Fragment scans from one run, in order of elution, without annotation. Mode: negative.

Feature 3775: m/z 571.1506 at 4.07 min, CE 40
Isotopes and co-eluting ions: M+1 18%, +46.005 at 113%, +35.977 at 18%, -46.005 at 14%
159.1517 78
300.9814 100
304.3189 68
429.6700 65
538.4502 75
563.3770 70

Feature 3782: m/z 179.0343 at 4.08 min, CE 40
59.0127 6
71.0128 4
87.0081 2
89.0240 3
90.9970 40
92.9954 3
122.9595 3
134.9870 100
136.0166 1
150.9533 10
151.0405 1
158.9897 1
161.0465 2
179.0364 8

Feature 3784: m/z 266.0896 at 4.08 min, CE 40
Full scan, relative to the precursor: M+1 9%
108.0200 9
113.8890 4
114.0549 4
133.0146 27
134.0474 5
150.0414 100
176.0596 14
214.8444 9
214.8689 51
216.8180 4
217.2698 4
219.8461 28
228.0448 4
266.0898 97

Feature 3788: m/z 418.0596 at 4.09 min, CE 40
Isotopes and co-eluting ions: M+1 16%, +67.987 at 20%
113.8697 61
150.0430 72
282.0879 100
300.9715 85
301.0055 87
350.0770 81

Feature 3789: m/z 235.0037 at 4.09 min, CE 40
80.0909 66
111.0195 85
166.9255 100
217.7659 100

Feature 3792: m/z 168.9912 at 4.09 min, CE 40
67.9281 19
96.9609 23
97.0291 65
120.9902 24
124.8851 20
124.9590 63
125.0245 54
125.0608 22
125.0965 22
140.9253 32
140.9513 38
158.8766 19
168.9912 100

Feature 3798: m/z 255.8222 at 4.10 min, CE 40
74.0910 17
107.9960 13
216.2419 43
216.2680 83
217.1236 14
219.8445 100

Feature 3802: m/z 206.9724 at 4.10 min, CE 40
73.0289 5
75.0021 15
85.0286 2
92.9952 3
94.9933 2
101.0240 2
103.0000 2
118.9920 65
139.0018 2
146.9890 2
161.0449 15
162.9598 4
162.9822 100
206.9724 50

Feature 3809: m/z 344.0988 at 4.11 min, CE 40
55.3533 14
59.6521 14
62.3483 17
65.9928 13
78.8472 18
127.6600 15
153.9827 18
171.7472 16
218.7412 100

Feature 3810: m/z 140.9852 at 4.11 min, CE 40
62.3795 100
91.9496 90

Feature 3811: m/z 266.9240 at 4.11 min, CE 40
92.0250 3
108.0201 2
126.0317 2
135.0302 100
150.0428 3
151.0267 3
151.0463 2
198.9382 2

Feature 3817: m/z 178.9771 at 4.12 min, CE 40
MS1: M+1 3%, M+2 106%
59.0126 6
71.0132 4
78.9583 2
87.0082 3
89.0238 3
90.9970 39
92.9956 4
122.9593 3
134.9870 100
135.0455 2
136.0169 2
150.9534 9
161.0467 3
178.9790 32

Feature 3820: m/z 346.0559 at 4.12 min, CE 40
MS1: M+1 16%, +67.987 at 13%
78.9588 100
300.9709 60
301.0100 81
316.2380 38
346.0589 75

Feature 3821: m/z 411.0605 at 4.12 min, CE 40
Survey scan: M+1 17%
96.9598 33
219.1976 100
300.9876 28
411.0664 44

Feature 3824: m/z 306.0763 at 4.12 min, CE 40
55.9496 58
215.9219 92
263.8593 62
300.9815 100

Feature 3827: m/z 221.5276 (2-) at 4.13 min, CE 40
59.0129 13
71.0130 10
92.9956 17
93.4866 12
153.0179 38
153.0321 17
174.9199 48
190.9987 20
192.9285 100
202.9150 22
217.9944 11
245.8803 11
301.0047 17

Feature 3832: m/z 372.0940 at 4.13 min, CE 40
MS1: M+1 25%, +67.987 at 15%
72.1012 25
122.0248 100
128.0972 37
148.8508 30
244.7819 27
249.0646 92
300.9692 94
301.0111 73
309.3448 34
372.0990 74

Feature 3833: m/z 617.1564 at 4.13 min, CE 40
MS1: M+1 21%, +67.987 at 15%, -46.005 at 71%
84.8956 49
171.8511 48
300.9941 100
356.3145 45
403.8103 54
497.8205 53
526.9915 53
594.1669 50

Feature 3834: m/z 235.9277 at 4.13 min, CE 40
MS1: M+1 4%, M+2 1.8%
131.0116 56
152.9982 100
158.1244 63
164.8958 58
165.0690 66

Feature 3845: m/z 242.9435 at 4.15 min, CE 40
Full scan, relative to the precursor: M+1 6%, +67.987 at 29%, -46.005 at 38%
118.9655 15
128.9965 3
146.9603 73
159.0932 3
174.9555 100
214.8469 35

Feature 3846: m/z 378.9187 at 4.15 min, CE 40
59.0185 12
146.9618 35
174.9572 67
216.0037 44
216.0299 100
242.9456 28
300.9840 42

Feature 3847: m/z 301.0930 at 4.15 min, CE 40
123.0093 100
132.9657 27
136.9326 29
138.0322 59
164.9277 67

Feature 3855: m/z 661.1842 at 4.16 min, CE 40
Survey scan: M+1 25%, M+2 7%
57.9850 15
59.0128 20
71.0131 35
75.0082 45
165.0419 26
236.7919 18
300.9917 38
334.3015 21
481.5232 16
661.1845 100

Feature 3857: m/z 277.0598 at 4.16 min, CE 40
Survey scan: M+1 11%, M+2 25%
62.4698 100
63.6708 65
65.8567 59
68.3185 52
73.6436 59
88.5309 63
91.1327 58
101.8695 51
176.6804 56
182.6587 54

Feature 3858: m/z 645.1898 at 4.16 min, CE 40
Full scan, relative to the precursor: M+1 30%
113.0247 13
217.9031 100
295.8029 14
300.9961 19
347.7175 14
631.8564 16

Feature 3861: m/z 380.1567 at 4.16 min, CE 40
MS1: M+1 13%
58.0609 28
74.0485 29
135.8859 41
146.0825 45
161.9831 34
171.8243 32
300.9844 52
380.1614 100

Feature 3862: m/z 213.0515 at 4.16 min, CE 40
58.9800 39
87.0081 78
111.0195 100
114.0562 41
124.9503 49
144.9910 70
150.9159 52
213.0547 89

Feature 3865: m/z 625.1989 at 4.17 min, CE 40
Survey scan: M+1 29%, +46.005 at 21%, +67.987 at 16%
55.1152 31
66.2553 31
80.5431 29
136.7261 34
139.3750 29
221.5361 61
221.5591 95
279.7081 33
300.9978 100

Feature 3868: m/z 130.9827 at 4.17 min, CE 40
50.7492 54
62.3989 100
68.4437 62
79.1133 64
86.9539 64
88.9711 67
97.7626 65
99.4672 60
115.5822 56

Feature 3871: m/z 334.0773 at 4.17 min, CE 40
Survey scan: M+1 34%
64.0125 19
103.1087 23
142.1218 21
150.0428 68
266.0893 100
275.0476 22
300.9803 30

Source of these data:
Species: Triticum aestivum
Mass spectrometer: Thermo Q Exactive HF-X Orbitrap
Run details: strain: Zhoumai 22; method: negative polarity, C18; material: grain; extract: 80% methanol; chromatography: Reversed phase; Thermo Hypersil GOLD C18 (100 x 2.1mm, 1.9um); cultivar: ZM22
Data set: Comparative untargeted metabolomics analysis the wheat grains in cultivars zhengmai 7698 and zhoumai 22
